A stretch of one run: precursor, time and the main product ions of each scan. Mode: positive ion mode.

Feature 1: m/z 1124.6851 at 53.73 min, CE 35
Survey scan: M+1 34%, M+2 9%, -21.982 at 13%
over 40%: [1066.611]
10 to 40%: [1106.664, 1065.732]
up to 10%: [995.547, 1105.845, 1038.646, 1096.690, 1067.676, 864.484, 994.503]

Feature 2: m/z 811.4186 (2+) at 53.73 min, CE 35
over 40%: [736.825, 680.369]
10 to 40%: [737.473, 788.553, 1165.555, 722.964, 666.449, 794.019]
up to 10%: [1164.466, 1222.544, 1066.475, 1065.501, 1166.525, 793.355, 728.585, 1223.533, 995.476, 727.897, 308.254, 1067.362, 801.805, 681.339]

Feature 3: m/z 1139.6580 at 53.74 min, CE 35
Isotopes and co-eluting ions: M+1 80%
over 40%: [1081.554]
10 to 40%: [1121.532]
up to 10%: [1010.487, 1053.604, 1111.545, 1082.536]

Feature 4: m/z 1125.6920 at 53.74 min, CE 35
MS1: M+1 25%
over 40%: [1066.652, 1067.582]
10 to 40%: [1107.618, 1106.643, 1065.962]
up to 10%: [995.635, 996.606, 1097.688, 1096.558, 1038.604, 1039.593, 864.507, 899.550]

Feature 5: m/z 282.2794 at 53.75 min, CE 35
over 40%: [265.248, 247.273]
up to 10%: [163.128, 135.158, 226.192, 191.226, 177.206, 109.114, 156.141, 151.123, 95.037, 128.015, 170.204, 137.092, 184.205, 142.179, 198.226, 121.095, 167.152, 212.219, 125.113, 153.064]

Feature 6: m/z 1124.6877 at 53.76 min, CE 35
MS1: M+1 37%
over 40%: [1066.654]
10 to 40%: [1106.541, 1065.813]
up to 10%: [995.680, 1038.646, 1067.587, 1096.606, 994.782, 864.536]

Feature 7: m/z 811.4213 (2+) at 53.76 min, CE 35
over 40%: [736.766, 680.232]
10 to 40%: [737.496, 1165.518, 681.022, 788.207, 722.792, 666.181, 1164.521]
up to 10%: [789.041, 1066.550, 1065.546, 1222.688, 793.927, 723.493, 802.198, 727.951, 794.549, 1222.035, 995.462, 1166.533, 666.895]

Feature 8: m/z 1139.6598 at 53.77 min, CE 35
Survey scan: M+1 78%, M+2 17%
over 40%: [1081.549]
10 to 40%: [1121.584]
up to 10%: [1010.559, 1111.662, 1053.541]

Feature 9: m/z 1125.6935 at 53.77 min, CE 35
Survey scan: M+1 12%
over 40%: [1067.645, 1066.742]
10 to 40%: [1107.649]
up to 10%: [1106.801, 996.607, 1065.732, 1039.694, 995.726, 1097.646, 1068.584]

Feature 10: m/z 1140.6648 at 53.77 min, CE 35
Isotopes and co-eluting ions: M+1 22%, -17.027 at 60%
over 40%: [1082.576]
10 to 40%: [1122.573, 1081.541, 1121.683]
up to 10%: [1011.549, 1112.680, 1083.644, 1054.539]

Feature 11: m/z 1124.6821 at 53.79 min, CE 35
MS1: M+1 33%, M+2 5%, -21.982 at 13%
over 40%: [1066.657]
10 to 40%: [1066.047, 1106.569]
up to 10%: [995.585, 1096.654, 1038.634, 1067.629, 864.412]

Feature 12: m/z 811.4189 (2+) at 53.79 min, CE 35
over 40%: [736.705, 680.206, 737.533]
10 to 40%: [1165.516, 788.319, 681.013, 723.037, 666.450, 793.617]
up to 10%: [1164.483, 1066.452, 789.095, 1222.488, 727.945, 1223.454, 1166.583, 1065.504, 995.374, 794.618, 802.040, 308.333, 665.838]

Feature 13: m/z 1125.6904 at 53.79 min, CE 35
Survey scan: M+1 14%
over 40%: [1067.601, 1066.554]
10 to 40%: [1107.589, 1106.606]
up to 10%: [995.647, 996.576, 1039.657, 1097.624, 1096.625, 1038.603, 864.457]

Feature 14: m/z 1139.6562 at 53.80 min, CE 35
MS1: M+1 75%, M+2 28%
over 40%: [1081.516]
10 to 40%: [1121.548]
up to 10%: [1082.529, 1010.468, 1111.552, 1053.626]

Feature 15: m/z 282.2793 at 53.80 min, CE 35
over 40%: [265.214, 247.212]
up to 10%: [135.169, 149.193, 163.135, 198.175, 184.221, 151.171, 170.159, 177.174, 226.184, 128.168, 156.179, 125.092, 97.133, 137.092, 246.160, 121.096, 181.037, 111.114, 123.097, 165.139]

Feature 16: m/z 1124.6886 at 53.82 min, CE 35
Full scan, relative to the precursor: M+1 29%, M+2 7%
over 40%: [1066.661]
10 to 40%: [1106.558, 1065.855]
up to 10%: [995.559, 1067.521, 1096.648, 1038.586]

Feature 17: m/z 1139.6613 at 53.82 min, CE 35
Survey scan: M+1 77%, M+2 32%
over 40%: [1081.528]
10 to 40%: [1121.550]
up to 10%: [1010.557, 1082.594, 1053.623, 1111.569]

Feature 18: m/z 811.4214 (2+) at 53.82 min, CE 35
over 40%: [736.949, 680.378]
10 to 40%: [1165.512, 788.609, 666.335, 722.794]
up to 10%: [793.654, 1066.467, 1166.483, 1164.545, 738.041, 1222.590, 1221.609, 723.423, 794.473, 681.327, 1067.591, 801.929, 1065.507, 995.476]

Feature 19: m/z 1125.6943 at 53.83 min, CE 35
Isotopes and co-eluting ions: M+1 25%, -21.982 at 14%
over 40%: [1067.598, 1066.598]
10 to 40%: [1107.605, 1106.614]
up to 10%: [995.614, 996.611, 1097.558, 1038.594, 1039.628, 1096.555, 1068.544, 864.494]

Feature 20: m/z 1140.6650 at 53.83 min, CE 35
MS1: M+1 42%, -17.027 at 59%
over 40%: [1082.612, 1122.632, 1081.783]
10 to 40%: [1121.821]
up to 10%: [1011.618, 1054.528, 1112.613, 1083.540]

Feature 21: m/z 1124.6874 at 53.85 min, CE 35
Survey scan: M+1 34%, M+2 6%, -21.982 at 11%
over 40%: [1066.494]
10 to 40%: [1106.624]
up to 10%: [995.561, 1096.554, 1038.682, 1067.637]

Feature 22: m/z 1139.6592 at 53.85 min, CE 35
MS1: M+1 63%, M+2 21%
over 40%: [1081.558]
10 to 40%: [1121.588]
up to 10%: [1010.540, 1082.672, 1053.509, 1111.507]

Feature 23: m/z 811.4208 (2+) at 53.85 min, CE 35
over 40%: [736.933, 680.229]
10 to 40%: [722.935, 788.317, 681.005, 1165.520]
up to 10%: [793.591, 666.112, 1066.481, 1164.511, 1222.607, 788.925, 728.110, 1065.480, 802.056, 1166.583, 738.101, 1223.513, 1221.679, 995.375, 308.314]

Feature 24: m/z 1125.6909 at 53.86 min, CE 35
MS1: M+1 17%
over 40%: [1067.603, 1066.517]
10 to 40%: [1107.684, 1106.783]
up to 10%: [996.568, 995.570, 1097.613, 1039.696, 1038.874, 1096.616]

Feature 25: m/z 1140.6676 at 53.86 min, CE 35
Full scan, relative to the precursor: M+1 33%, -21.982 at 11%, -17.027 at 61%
over 40%: [1082.570]
10 to 40%: [1122.554, 1081.549, 1121.560]
up to 10%: [1011.571, 1054.689, 1112.688]

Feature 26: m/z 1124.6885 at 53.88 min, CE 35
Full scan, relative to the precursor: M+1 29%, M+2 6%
over 40%: [1066.634]
10 to 40%: [1065.778, 1106.617]
up to 10%: [995.582, 1105.808, 1096.569, 1067.578, 1038.609, 994.575]

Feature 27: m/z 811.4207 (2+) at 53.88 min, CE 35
over 40%: [736.730, 737.575, 680.249]
10 to 40%: [1165.520, 788.356, 680.941, 722.819, 666.412, 1066.533]
up to 10%: [793.664, 789.115, 1166.619, 1222.628, 1164.451, 1065.449, 728.510, 1223.502, 667.136, 995.284, 439.325, 308.269, 727.737]

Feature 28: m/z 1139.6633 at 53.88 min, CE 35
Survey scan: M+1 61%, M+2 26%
over 40%: [1081.529, 1121.569]
up to 10%: [1010.487, 1082.620, 1111.532, 1053.657, 1122.591]

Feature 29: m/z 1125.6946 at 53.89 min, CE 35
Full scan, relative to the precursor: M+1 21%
over 40%: [1067.623]
10 to 40%: [1066.789, 1107.606]
up to 10%: [996.584, 1106.555, 1097.682, 1039.556, 995.586, 1068.621, 1065.680, 865.481]

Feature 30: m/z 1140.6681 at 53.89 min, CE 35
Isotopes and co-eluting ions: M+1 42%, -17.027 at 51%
over 40%: [1082.564, 1122.540]
10 to 40%: [1081.670]
up to 10%: [1083.547, 1054.619, 1011.618, 1112.671]

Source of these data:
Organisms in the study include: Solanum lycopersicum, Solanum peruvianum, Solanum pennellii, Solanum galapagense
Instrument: LTQ-FT (Thermo Fisher Scientific)
Sample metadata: tissue: fruit; cultivar: LA0372; organism: Solanum peruvianum
Project: Comparison of fruit metabolites among tomato varieties 2
